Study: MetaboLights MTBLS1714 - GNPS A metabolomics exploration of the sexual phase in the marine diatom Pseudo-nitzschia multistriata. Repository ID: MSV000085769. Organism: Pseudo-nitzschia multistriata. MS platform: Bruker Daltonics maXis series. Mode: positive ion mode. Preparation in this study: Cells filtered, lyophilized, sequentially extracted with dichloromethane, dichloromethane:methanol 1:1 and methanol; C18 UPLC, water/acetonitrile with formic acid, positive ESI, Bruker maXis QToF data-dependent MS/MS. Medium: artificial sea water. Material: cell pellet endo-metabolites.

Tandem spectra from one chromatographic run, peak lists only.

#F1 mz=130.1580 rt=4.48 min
strong (>30%): 130.1593
medium (5-30%): 74.0965
weak (<5%): 84.9594

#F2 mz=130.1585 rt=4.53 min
strong (>30%): 130.1592
medium (5-30%): 84.9597 74.0965

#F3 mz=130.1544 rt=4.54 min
strong (>30%): 74.0965
medium (5-30%): 84.9598

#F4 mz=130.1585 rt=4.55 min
strong (>30%): 130.1592
medium (5-30%): 74.0964
weak (<5%): 84.9598

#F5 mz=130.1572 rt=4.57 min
strong (>30%): 130.1595
medium (5-30%): 74.0966
weak (<5%): 84.9593

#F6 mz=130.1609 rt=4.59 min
strong (>30%): 130.1594
medium (5-30%): 74.0963
weak (<5%): 84.9600

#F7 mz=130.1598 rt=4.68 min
strong (>30%): 130.1595
medium (5-30%): 74.0966
weak (<5%): 84.9597

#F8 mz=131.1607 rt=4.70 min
strong (>30%): 131.1627 86.0965 74.0965
medium (5-30%): 84.9602

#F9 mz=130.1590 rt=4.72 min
strong (>30%): 130.1591
medium (5-30%): 74.0963

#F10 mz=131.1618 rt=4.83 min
strong (>30%): 131.1629 74.0966
medium (5-30%): 84.9596

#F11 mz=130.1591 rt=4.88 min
strong (>30%): 130.1594
medium (5-30%): 74.0965

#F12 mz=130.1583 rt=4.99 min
strong (>30%): 130.1592
medium (5-30%): 74.0965
weak (<5%): 84.9599
